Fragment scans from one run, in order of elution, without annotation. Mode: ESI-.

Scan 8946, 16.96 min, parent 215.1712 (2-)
Dominant [above 60% of base peak]:
125.8724
Major [25-60%]:
157.8628	182.8593
Minor [5-25%]:
126.8801	128.9950	159.0427	166.9921	194.9870	195.0067	197.1179

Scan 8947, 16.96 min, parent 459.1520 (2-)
Dominant [above 60% of base peak]:
245.0909
Major [25-60%]:
459.1515
Minor [5-25%]:
218.1490
Trace [below 5%]:
51.4292	60.6164	218.1748	301.6972	418.9689	438.9988

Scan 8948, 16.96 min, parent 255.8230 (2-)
Dominant [above 60% of base peak]:
219.8455
Minor [5-25%]:
215.2479
Trace [below 5%]:
112.9848	201.8344	255.8229

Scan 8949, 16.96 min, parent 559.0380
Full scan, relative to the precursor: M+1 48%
Dominant [above 60% of base peak]:
559.0357
Minor [5-25%]:
215.2275	215.2541
Trace [below 5%]:
53.0243	172.1230	203.8461	257.9656

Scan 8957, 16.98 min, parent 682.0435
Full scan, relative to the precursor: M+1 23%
Dominant [above 60% of base peak]:
453.0340
Major [25-60%]:
213.0142	682.0422
Minor [5-25%]:
143.0107	218.9655	218.9910	650.0522
Trace [below 5%]:
69.9406	229.0085	512.4839

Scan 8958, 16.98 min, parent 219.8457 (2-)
Dominant [above 60% of base peak]:
219.8455
Minor [5-25%]:
160.8416
Trace [below 5%]:
129.8664	143.8985	158.8849	159.8938	184.8766	187.8881	201.8345	202.8869

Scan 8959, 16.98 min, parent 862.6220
Dominant [above 60% of base peak]:
60.9470	213.0150	710.9030	711.0437
Major [25-60%]:
60.9437	267.7556	408.4019	587.3459

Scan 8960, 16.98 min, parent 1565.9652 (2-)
Dominant [above 60% of base peak]:
215.2767
Minor [5-25%]:
135.9138	215.2519	240.7979	242.8563	285.9121	297.9867	301.6605	395.0289	1539.7729

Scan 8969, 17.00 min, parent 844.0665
Dominant [above 60% of base peak]:
61.9873	162.8387	224.7497	590.5443	844.0673

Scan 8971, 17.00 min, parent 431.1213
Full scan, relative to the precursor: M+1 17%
Dominant [above 60% of base peak]:
199.0374	231.0749
Major [25-60%]:
173.0580
Minor [5-25%]:
143.0488	171.0561	231.0096	390.9962	411.0027	431.1161
Trace [below 5%]:
412.0102

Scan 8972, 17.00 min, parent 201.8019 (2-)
Dominant [above 60% of base peak]:
164.8357	201.8019
Major [25-60%]:
159.8933	166.8327
Trace [below 5%]:
141.8673	160.8925	215.5510	219.8455

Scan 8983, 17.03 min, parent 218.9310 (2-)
Dominant [above 60% of base peak]:
160.8416
Major [25-60%]:
174.9893	198.9816	199.0004
Minor [5-25%]:
158.8927	159.8934	170.9873	175.0379	178.9928	201.8358

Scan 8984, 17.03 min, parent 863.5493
Dominant [above 60% of base peak]:
213.0142
Major [25-60%]:
60.9388	60.9418	94.0055	97.0691	136.9774	168.0805	301.7085	639.9807	701.0508

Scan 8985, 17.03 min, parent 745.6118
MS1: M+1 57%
Dominant [above 60% of base peak]:
60.9352	60.9383	301.7053
Major [25-60%]:
72.9076	95.0300	150.1936	300.0844	490.6616	534.4056	733.1206

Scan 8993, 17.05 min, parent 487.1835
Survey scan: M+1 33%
Dominant [above 60% of base peak]:
73.0397	259.1069
Major [25-60%]:
487.1842
Minor [5-25%]:
85.0399	173.0581
Trace [below 5%]:
102.9462	126.1643	187.9420	323.8422	418.1516

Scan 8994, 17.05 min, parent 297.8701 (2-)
Dominant [above 60% of base peak]:
261.8930
Major [25-60%]:
219.8455	260.8852
Minor [5-25%]:
246.8693
Trace [below 5%]:
134.8938	210.8923	219.0852	228.9034	242.9190	297.8689

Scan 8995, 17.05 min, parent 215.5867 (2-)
Dominant [above 60% of base peak]:
125.8725
Major [25-60%]:
157.8625
Minor [5-25%]:
126.8800	159.0424	166.9924	182.8596	194.9871
Trace [below 5%]:
128.9953	195.0062	219.0801

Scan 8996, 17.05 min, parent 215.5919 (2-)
Dominant [above 60% of base peak]:
125.8725
Minor [5-25%]:
126.8806	157.8624	166.9922	182.8594	194.9875	218.9300
Trace [below 5%]:
153.1281	159.0424	195.0077

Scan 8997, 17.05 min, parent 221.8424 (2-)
Dominant [above 60% of base peak]:
221.8425
Major [25-60%]:
162.8386
Trace [below 5%]:
118.8988	121.0285	145.8982	161.8933	176.8365	203.8315	204.8835	218.9217

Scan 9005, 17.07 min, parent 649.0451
Dominant [above 60% of base peak]:
649.0460
Minor [5-25%]:
435.0235
Trace [below 5%]:
128.0658	213.0146	367.0228	387.0259	521.0209	580.0479	629.0424

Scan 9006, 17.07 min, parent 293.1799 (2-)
Dominant [above 60% of base peak]:
293.1797
Major [25-60%]:
96.9592
Trace [below 5%]:
162.8386	217.4781	217.5137	244.9836	250.9436	252.9875	272.9973	301.7010

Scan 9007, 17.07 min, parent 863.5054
Dominant [above 60% of base peak]:
213.0141
Major [25-60%]:
131.9234	458.2882	672.2671	723.4669

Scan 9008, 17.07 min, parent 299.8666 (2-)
Dominant [above 60% of base peak]:
263.8900
Major [25-60%]:
221.8424	261.8930	262.8817
Minor [5-25%]:
112.9848	218.0476	219.8455	246.8701	248.8665	260.8844

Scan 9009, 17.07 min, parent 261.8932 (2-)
Dominant [above 60% of base peak]:
160.8416	219.8454
Major [25-60%]:
246.8691	261.8927
Minor [5-25%]:
99.9250	153.8680	223.8395	228.9028	242.9183	243.8094

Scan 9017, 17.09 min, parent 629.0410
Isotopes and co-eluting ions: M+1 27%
Dominant [above 60% of base peak]:
629.0395
Trace [below 5%]:
60.9403	64.9967	94.9488	140.9289	366.8022	464.1941	501.0142	530.4282	609.0309

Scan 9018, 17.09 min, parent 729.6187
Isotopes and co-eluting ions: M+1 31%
Dominant [above 60% of base peak]:
219.1103
Major [25-60%]:
60.5877	70.9403	173.3491	206.5422	418.4971
Minor [5-25%]:
52.3264	78.8097	112.2634

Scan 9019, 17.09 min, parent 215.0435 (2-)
Dominant [above 60% of base peak]:
125.8725
Major [25-60%]:
157.8625	182.8588	194.9875
Minor [5-25%]:
126.8809	128.9952	159.0426	166.9924	195.0062	219.1021

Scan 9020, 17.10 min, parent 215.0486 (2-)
Dominant [above 60% of base peak]:
125.8724
Major [25-60%]:
157.8625	182.8594	194.9875
Minor [5-25%]:
128.9955	159.0423	166.9924	195.0060	197.1189	219.0872

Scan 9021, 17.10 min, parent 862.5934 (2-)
Dominant [above 60% of base peak]:
60.9369	301.6607
Major [25-60%]:
139.4717	213.0139	219.0334	282.4966	302.2114	701.7656	701.8866	729.5913

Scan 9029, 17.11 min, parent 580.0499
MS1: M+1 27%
Dominant [above 60% of base peak]:
580.0500
Minor [5-25%]:
367.0355
Trace [below 5%]:
60.9426	173.1294	301.7038	471.0312	491.0442	540.0312	559.0361	560.0421

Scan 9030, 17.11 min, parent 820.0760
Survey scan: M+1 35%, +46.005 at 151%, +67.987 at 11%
Dominant [above 60% of base peak]:
219.1026	820.0739
Minor [5-25%]:
117.0111	210.1612	239.7620	372.2877

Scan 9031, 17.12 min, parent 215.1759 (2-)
Dominant [above 60% of base peak]:
125.8724
Major [25-60%]:
157.8628
Minor [5-25%]:
126.8803	128.9953	166.9919	170.8707	182.8592	194.9875	195.0072	219.1109

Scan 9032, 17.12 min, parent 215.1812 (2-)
Dominant [above 60% of base peak]:
125.8725
Major [25-60%]:
157.8624
Minor [5-25%]:
60.9449	126.8803	128.9949	159.0419	166.9929	182.8597	194.9871	195.0065

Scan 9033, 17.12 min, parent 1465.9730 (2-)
Dominant [above 60% of base peak]:
708.8413
Major [25-60%]:
118.7879	257.6426	310.0154	502.4334	584.4526	884.8993

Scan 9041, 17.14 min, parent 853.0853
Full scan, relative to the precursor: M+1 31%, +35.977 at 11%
Dominant [above 60% of base peak]:
853.0864
Major [25-60%]:
219.1047
Minor [5-25%]:
62.0566	110.0528	174.9174	213.0147	367.0169	745.3577

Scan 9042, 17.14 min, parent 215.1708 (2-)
Dominant [above 60% of base peak]:
125.8724
Major [25-60%]:
157.8626	182.8598	194.9879
Minor [5-25%]:
126.8803	128.9951	153.1275	159.0425	166.9925
Trace [below 5%]:
195.0061

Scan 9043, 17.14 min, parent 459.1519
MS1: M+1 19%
Dominant [above 60% of base peak]:
245.0909
Major [25-60%]:
459.1522
Trace [below 5%]:
60.9392	60.9423	87.1033	222.8509

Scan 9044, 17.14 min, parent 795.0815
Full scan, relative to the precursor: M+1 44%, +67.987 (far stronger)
Dominant [above 60% of base peak]:
215.9477
Major [25-60%]:
215.9218	795.0872
Minor [5-25%]:
192.2210	301.7018	314.2025	432.3536	739.7734	746.6972

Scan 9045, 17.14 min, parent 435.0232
Dominant [above 60% of base peak]:
435.0234
Trace [below 5%]:
215.9234	327.0075	347.0138	367.0178	395.0062	415.0183

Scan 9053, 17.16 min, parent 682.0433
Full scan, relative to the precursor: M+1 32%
Dominant [above 60% of base peak]:
453.0338
Major [25-60%]:
213.0140	682.0422
Minor [5-25%]:
143.0112	218.9795	239.0111	650.0530
Trace [below 5%]:
92.9948	270.0953	499.0665

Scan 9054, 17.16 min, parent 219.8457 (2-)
Dominant [above 60% of base peak]:
219.8455
Minor [5-25%]:
160.8416
Trace [below 5%]:
129.8666	143.8983	158.8855	159.8939	184.8765	187.8887	201.8347	202.8870

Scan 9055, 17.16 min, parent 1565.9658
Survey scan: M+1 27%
Dominant [above 60% of base peak]:
218.1305
Major [25-60%]:
218.1044	1106.6769

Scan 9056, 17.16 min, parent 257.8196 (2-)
Dominant [above 60% of base peak]:
221.8424
Major [25-60%]:
219.8454
Trace [below 5%]:
257.8189

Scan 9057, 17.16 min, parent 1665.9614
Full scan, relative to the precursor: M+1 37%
Dominant [above 60% of base peak]:
711.8419
Major [25-60%]:
168.9884	649.1545	1273.3516
Minor [5-25%]:
160.4250

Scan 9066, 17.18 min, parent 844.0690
Dominant [above 60% of base peak]:
60.9377	301.6539	739.6250
Major [25-60%]:
76.5947	92.2619	138.5145	166.5753	183.5546

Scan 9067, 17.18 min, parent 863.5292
Dominant [above 60% of base peak]:
215.9716
Minor [5-25%]:
213.0143	352.8216	435.0191

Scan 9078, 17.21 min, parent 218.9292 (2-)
Dominant [above 60% of base peak]:
160.8415
Major [25-60%]:
174.9897	198.9817
Minor [5-25%]:
129.8666	142.8976	158.8923	170.9872	178.9931	198.9992	201.8341

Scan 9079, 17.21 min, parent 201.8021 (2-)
Dominant [above 60% of base peak]:
164.8356	201.8019
Major [25-60%]:
159.8933	166.8327
Trace [below 5%]:
141.8676	158.8924	160.8922	215.3411	219.8456

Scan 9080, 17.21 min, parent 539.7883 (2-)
Dominant [above 60% of base peak]:
146.9380	218.1663
Major [25-60%]:
102.9483	118.9430	174.8786	187.9416	190.9283	218.8674	236.8799	280.8702

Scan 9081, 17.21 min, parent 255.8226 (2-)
Dominant [above 60% of base peak]:
219.8455

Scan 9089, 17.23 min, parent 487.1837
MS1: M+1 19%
Dominant [above 60% of base peak]:
73.0397	259.1068	487.1837
Minor [5-25%]:
60.9398	85.0398	173.0580
Trace [below 5%]:
175.9393	426.9864	446.9855

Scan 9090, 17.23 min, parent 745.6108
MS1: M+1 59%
Dominant [above 60% of base peak]:
219.0982
Major [25-60%]:
112.9422	162.8371	219.0721	349.2861
Minor [5-25%]:
76.0400	100.8661

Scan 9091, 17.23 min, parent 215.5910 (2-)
Dominant [above 60% of base peak]:
125.8725
Major [25-60%]:
157.8625
Minor [5-25%]:
126.8804	182.8587	194.9872	219.1041
Trace [below 5%]:
128.9949	159.0421	166.9925	195.0066

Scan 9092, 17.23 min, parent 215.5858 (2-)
Dominant [above 60% of base peak]:
125.8724
Major [25-60%]:
157.8625
Minor [5-25%]:
126.8805	166.9924	182.8595	194.9872
Trace [below 5%]:
128.9953	159.0423	170.8703	195.0063

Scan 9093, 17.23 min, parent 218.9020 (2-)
Dominant [above 60% of base peak]:
160.8416	174.9895
Major [25-60%]:
158.8925	170.9872	178.9922	198.9823	198.9991
Minor [5-25%]:
132.9894	157.8849	190.9917

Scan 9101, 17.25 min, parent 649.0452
Dominant [above 60% of base peak]:
649.0461
Minor [5-25%]:
435.0224
Trace [below 5%]:
213.0135	327.0068	347.0122	367.0196	387.0297	521.0233	541.0355	629.0402

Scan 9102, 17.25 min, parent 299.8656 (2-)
Dominant [above 60% of base peak]:
263.8900
Major [25-60%]:
221.8424	261.8928
Minor [5-25%]:
68.9948	112.9847	219.8453	246.8693	248.8663	260.8851	262.8820

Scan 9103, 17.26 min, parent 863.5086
Dominant [above 60% of base peak]:
213.0147	217.5069
Major [25-60%]:
60.6471
Minor [5-25%]:
60.6440	65.5033	92.4592	104.5660	130.7402	142.4601

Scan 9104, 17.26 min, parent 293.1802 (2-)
Dominant [above 60% of base peak]:
293.1797
Major [25-60%]:
96.9592
Minor [5-25%]:
215.3603	272.9960
Trace [below 5%]:
60.8463	164.8360	233.0020	242.9871	250.9430	252.9903

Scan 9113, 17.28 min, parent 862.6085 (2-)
Dominant [above 60% of base peak]:
215.0328	215.0591
Major [25-60%]:
60.9424	213.0139
Minor [5-25%]:
60.9454	62.2244	112.7881	204.5484	337.0082	570.4019

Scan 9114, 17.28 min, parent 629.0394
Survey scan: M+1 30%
Dominant [above 60% of base peak]:
629.0392
Trace [below 5%]:
60.9406	235.9918	250.8176	277.8026	347.0128	501.0137	607.4734	609.0331

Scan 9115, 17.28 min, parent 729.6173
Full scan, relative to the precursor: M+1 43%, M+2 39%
Dominant [above 60% of base peak]:
60.9373
Major [25-60%]:
50.9367	87.0062	588.6521	702.7711

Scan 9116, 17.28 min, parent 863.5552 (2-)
Dominant [above 60% of base peak]:
60.9387	60.9420	213.0145
Major [25-60%]:
80.9011	208.6204	294.8949	306.9652	364.7827	467.8956	703.1335

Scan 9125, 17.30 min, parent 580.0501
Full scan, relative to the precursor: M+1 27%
Dominant [above 60% of base peak]:
580.0503
Minor [5-25%]:
367.0360
Trace [below 5%]:
60.9392	60.9422	74.9445	464.0622	468.3454	491.0488	559.0369	560.0446

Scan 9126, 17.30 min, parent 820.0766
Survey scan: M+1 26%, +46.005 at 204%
Dominant [above 60% of base peak]:
820.0717
Major [25-60%]:
219.1034
Minor [5-25%]:
61.9874	172.8911	203.7578	325.1955	446.6958	652.3935

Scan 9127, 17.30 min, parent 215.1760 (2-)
Dominant [above 60% of base peak]:
125.8725
Major [25-60%]:
157.8624
Minor [5-25%]:
166.9926	182.8589	194.9873	195.0071	217.4252
Trace [below 5%]:
116.9951	126.8802	159.0424

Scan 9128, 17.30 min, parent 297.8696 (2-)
Dominant [above 60% of base peak]:
261.8929
Major [25-60%]:
219.8455	260.8849
Minor [5-25%]:
217.0112	246.8693
Trace [below 5%]:
125.8727	134.8937	228.9033	242.9198	297.8705

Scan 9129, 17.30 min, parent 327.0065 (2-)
Dominant [above 60% of base peak]:
327.0058
Minor [5-25%]:
217.0029	286.9910	307.0011
Trace [below 5%]:
60.6706	199.8512	200.8509	202.2254	217.0286	240.9896

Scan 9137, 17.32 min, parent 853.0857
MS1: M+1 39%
Dominant [above 60% of base peak]:
219.1053	853.0846
Minor [5-25%]:
74.9871	77.9253	167.0211	301.6982	307.0648

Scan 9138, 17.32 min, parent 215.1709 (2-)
Dominant [above 60% of base peak]:
125.8724
Major [25-60%]:
157.8625
Minor [5-25%]:
126.8803	166.9923	182.8590	194.9872
Trace [below 5%]:
60.7809	128.9951	159.0421	195.0065

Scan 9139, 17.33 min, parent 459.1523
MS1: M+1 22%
Dominant [above 60% of base peak]:
245.0909
Major [25-60%]:
459.1514
Minor [5-25%]:
218.9361
Trace [below 5%]:
418.9980

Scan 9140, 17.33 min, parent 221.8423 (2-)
Dominant [above 60% of base peak]:
221.8425
Major [25-60%]:
162.8386
Trace [below 5%]:
99.9249	118.8987	121.0286	154.9921	161.8934	176.8363	203.8318	218.0454

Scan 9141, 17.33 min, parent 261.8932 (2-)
Dominant [above 60% of base peak]:
160.8416	219.8455
Major [25-60%]:
246.8688	261.8928
Minor [5-25%]:
99.9246	153.8678	223.8394	228.9034	242.9188	243.8090

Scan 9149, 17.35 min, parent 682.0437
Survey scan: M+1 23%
Dominant [above 60% of base peak]:
453.0335
Major [25-60%]:
213.0144	682.0440
Minor [5-25%]:
143.0108	218.9727	239.0103	650.0515
Trace [below 5%]:
83.0489	229.0101	257.0221

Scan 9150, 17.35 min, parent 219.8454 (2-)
Dominant [above 60% of base peak]:
219.8455
Minor [5-25%]:
160.8416
Trace [below 5%]:
129.8664	143.8978	158.8851	159.8937	184.8760	201.8343	202.8871	215.9452

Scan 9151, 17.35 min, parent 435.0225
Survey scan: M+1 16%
Dominant [above 60% of base peak]:
435.0234
Trace [below 5%]:
60.9469	203.0581	306.9982	327.0069	347.0129	367.0182	374.9883	395.0052	415.0230

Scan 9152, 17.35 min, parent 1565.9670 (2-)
Dominant [above 60% of base peak]:
218.1282
Major [25-60%]:
112.8290	167.8909	400.1442	613.7087

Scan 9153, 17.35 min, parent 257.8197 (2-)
Dominant [above 60% of base peak]:
221.8424
Major [25-60%]:
219.8454
Trace [below 5%]:
218.1183	257.8198

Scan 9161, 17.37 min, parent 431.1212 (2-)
Dominant [above 60% of base peak]:
199.0375	231.0751
Major [25-60%]:
173.0580	215.3416
Minor [5-25%]:
60.8507	171.0564	187.0978	391.0008	410.9999	431.1158

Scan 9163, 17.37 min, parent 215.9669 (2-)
Dominant [above 60% of base peak]:
125.8724
Major [25-60%]:
157.8627
Minor [5-25%]:
126.8801	156.8945	172.9925
Trace [below 5%]:
60.9404	61.9873	127.8697	155.8867	170.8703

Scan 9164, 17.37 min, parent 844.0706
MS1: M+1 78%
Dominant [above 60% of base peak]:
219.0795
Major [25-60%]:
60.5879	517.3741
Minor [5-25%]:
64.5940	68.7169	179.6681

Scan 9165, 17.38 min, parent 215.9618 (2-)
Dominant [above 60% of base peak]:
125.8724
Major [25-60%]:
157.8624
Minor [5-25%]:
126.8808
Trace [below 5%]:
140.8995	156.8949	170.8702	172.9925	219.0793

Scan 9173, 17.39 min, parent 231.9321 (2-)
Dominant [above 60% of base peak]:
99.9249	115.9198	175.9414
Major [25-60%]:
100.9327	116.9276	127.8695	129.9356	143.9515	186.9341	187.9417

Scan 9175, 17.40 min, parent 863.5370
Dominant [above 60% of base peak]:
60.9369	213.0140
Major [25-60%]:
105.9921	701.9083

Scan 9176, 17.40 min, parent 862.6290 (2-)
Dominant [above 60% of base peak]:
215.3264
Minor [5-25%]:
60.8530	60.8560	62.3198	75.5538	114.4849	126.6877	157.4182	213.0147	447.3318

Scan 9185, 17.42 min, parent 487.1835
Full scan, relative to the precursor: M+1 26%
Dominant [above 60% of base peak]:
73.0398	259.1068
Major [25-60%]:
487.1831
Minor [5-25%]:
60.9409	85.0399	173.0582	301.7053
Trace [below 5%]:
60.9378	248.2693	405.9505

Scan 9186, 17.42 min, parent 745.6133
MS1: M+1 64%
Dominant [above 60% of base peak]:
219.0823
Major [25-60%]:
70.9133	202.8003	218.2340	668.5927

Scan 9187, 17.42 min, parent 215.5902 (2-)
Dominant [above 60% of base peak]:
125.8725
Major [25-60%]:
157.8626
Minor [5-25%]:
126.8802	170.8703	182.8589	194.9877
Trace [below 5%]:
127.8696	128.9947	166.9925	219.1043

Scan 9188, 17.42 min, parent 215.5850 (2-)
Dominant [above 60% of base peak]:
125.8724
Major [25-60%]:
157.8626
Minor [5-25%]:
126.8801	166.9922	182.8591	194.9870	218.1630
Trace [below 5%]:
128.9949	170.8705	195.0058

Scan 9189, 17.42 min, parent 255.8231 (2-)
Dominant [above 60% of base peak]:
219.8455
Trace [below 5%]:
217.8497

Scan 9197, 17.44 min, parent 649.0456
Dominant [above 60% of base peak]:
649.0463
Minor [5-25%]:
435.0226
Trace [below 5%]:
60.9380	213.0149	301.7084	347.0118	387.0260	521.0224	580.0507	629.0427

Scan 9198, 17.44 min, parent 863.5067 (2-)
Dominant [above 60% of base peak]:
217.3906
Major [25-60%]:
60.6502	213.0135	301.7018
Minor [5-25%]:
61.4726	77.1484	81.1849	156.4240	215.1370	300.0887

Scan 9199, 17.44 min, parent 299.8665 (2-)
Dominant [above 60% of base peak]:
263.8900
Major [25-60%]:
221.8428	261.8929	262.8821
Minor [5-25%]:
68.9947	112.9847	219.8456	246.8685	248.8662	260.8861

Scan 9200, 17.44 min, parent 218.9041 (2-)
Dominant [above 60% of base peak]:
160.8415	174.9894
Major [25-60%]:
158.8931	170.9872	178.9927	198.9819	199.0001
Minor [5-25%]:
129.8666	142.8977	190.9924

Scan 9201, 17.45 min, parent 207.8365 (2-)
Dominant [above 60% of base peak]:
127.8695
Major [25-60%]:
125.8725	162.8386	163.8465
Minor [5-25%]:
157.8625	159.8596
Trace [below 5%]:
161.8853	164.8955	207.8388	219.2934

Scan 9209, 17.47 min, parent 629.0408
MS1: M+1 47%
Dominant [above 60% of base peak]:
629.0394
Trace [below 5%]:
60.9403	521.0167	560.7918

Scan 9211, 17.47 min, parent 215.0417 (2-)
Dominant [above 60% of base peak]:
125.8725
Major [25-60%]:
157.8628	182.8596
Minor [5-25%]:
126.8807	128.9952	166.9920	170.8706	194.9875	195.0072	219.1219

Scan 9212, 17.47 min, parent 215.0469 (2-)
Dominant [above 60% of base peak]:
125.8724
Major [25-60%]:
157.8628	182.8598
Minor [5-25%]:
126.8804	128.9953	159.0428	166.9926	194.9876	195.0071
Trace [below 5%]:
122.8938

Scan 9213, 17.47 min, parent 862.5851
Dominant [above 60% of base peak]:
60.9351	60.9381	702.3395
Major [25-60%]:
99.9717	106.0660	213.0133	358.7228

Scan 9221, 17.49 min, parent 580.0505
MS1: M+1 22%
Dominant [above 60% of base peak]:
580.0502
Minor [5-25%]:
367.0353
Trace [below 5%]:
60.9393	303.2885	347.0280	471.0302	491.0470	559.0362	560.0423

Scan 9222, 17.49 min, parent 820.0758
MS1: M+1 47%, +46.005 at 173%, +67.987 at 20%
Dominant [above 60% of base peak]:
820.0749
Major [25-60%]:
219.0966
Minor [5-25%]:
310.6970	325.7808	399.8050	584.8935

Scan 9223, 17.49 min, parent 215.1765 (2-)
Dominant [above 60% of base peak]:
125.8724
Major [25-60%]:
157.8625
Minor [5-25%]:
126.8803	166.9923	182.8595	194.9871
Trace [below 5%]:
128.9949	153.1281	195.0065	219.1095

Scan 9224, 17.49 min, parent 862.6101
Dominant [above 60% of base peak]:
178.7981	213.0136	301.6964	761.3358
Major [25-60%]:
111.0244	143.9127	247.7581	363.3860	461.8717	519.9169

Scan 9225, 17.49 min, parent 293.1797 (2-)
Dominant [above 60% of base peak]:
293.1798
Major [25-60%]:
96.9592
Minor [5-25%]:
217.4912	252.9868
Trace [below 5%]:
60.6425	92.9944	164.8351	250.9431	272.9970	301.6595

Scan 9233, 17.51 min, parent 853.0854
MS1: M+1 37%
Dominant [above 60% of base peak]:
853.0913
Major [25-60%]:
213.0131	219.1174
Minor [5-25%]:
67.0540	94.0626	172.9231	219.0927	282.9016	535.6447

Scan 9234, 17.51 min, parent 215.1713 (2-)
Dominant [above 60% of base peak]:
125.8725
Major [25-60%]:
157.8625	182.8590
Minor [5-25%]:
126.8808	166.9920	194.9875	195.0070
Trace [below 5%]:
60.7789	122.8932	170.8705

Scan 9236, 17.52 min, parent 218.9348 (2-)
Dominant [above 60% of base peak]:
160.8416
Major [25-60%]:
174.9897
Minor [5-25%]:
129.8660	158.8932	159.8937	170.9869	178.9922	198.9837	198.9984	201.8353

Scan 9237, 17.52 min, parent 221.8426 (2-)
Dominant [above 60% of base peak]:
221.8424
Major [25-60%]:
162.8386
Trace [below 5%]:
118.8986	145.8982	154.9917	160.8855	161.8945	176.8370	203.8319	218.9148

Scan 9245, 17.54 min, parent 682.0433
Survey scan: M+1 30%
Dominant [above 60% of base peak]:
453.0335
Major [25-60%]:
213.0143	682.0429
Minor [5-25%]:
92.9949	143.0105	218.9802	650.0565
Trace [below 5%]:
239.0113	292.8839	301.7004

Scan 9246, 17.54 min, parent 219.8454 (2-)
Dominant [above 60% of base peak]:
219.8455
Minor [5-25%]:
160.8416
Trace [below 5%]:
129.8667	143.8983	158.8855	159.8938	187.8882	201.8349	202.8873	218.1255

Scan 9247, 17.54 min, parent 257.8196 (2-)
Dominant [above 60% of base peak]:
221.8425
Major [25-60%]:
219.8455
Trace [below 5%]:
215.9411	257.8203

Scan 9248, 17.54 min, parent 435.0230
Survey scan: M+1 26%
Dominant [above 60% of base peak]:
435.0234
Trace [below 5%]:
90.0118	150.1703	327.0064	347.0123	374.9869	395.0074	415.0220

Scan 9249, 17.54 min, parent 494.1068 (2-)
Dominant [above 60% of base peak]:
215.5468	222.8504	458.1307
Major [25-60%]:
204.8389	220.8536	456.1338
Minor [5-25%]:
60.8092	184.8759	202.8868	494.1068

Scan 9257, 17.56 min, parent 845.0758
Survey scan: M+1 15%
Dominant [above 60% of base peak]:
215.9753
Minor [5-25%]:
215.9511	257.1969	339.7158	389.1285	777.5117	845.0779

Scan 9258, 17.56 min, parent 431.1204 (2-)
Dominant [above 60% of base peak]:
199.0375	231.0750
Major [25-60%]:
173.0580
Minor [5-25%]:
160.8410	215.3322	215.3588	370.9914	390.9946	411.0060	431.1186

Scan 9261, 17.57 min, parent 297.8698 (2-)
Dominant [above 60% of base peak]:
261.8928
Major [25-60%]:
219.8454	260.8851
Minor [5-25%]:
217.4203	246.8692
Trace [below 5%]:
112.9846	125.8723	228.9033	242.9189	297.8685

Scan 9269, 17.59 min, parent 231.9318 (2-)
Dominant [above 60% of base peak]:
99.9249	115.9199	175.9415	187.9416
Major [25-60%]:
100.9327	116.9277	127.8696	129.9355	143.9514	186.9341

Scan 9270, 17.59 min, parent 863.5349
Dominant [above 60% of base peak]:
60.9440	213.0148	708.8761
Major [25-60%]:
118.0422	153.0954	350.2259	708.7456	784.5767

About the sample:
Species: Danio rerio
MS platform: Thermo Q Exactive HF-X Orbitrap
Sample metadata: time: 4 weeks; genotype: tango2 mutant; method: reversed phase C18, positive/negative switching, lipidomics; material: muscle; chromatography: Reversed phase; ACQUITY UPLC BEH C18 (100 x 2.1mm,1.7um)
Data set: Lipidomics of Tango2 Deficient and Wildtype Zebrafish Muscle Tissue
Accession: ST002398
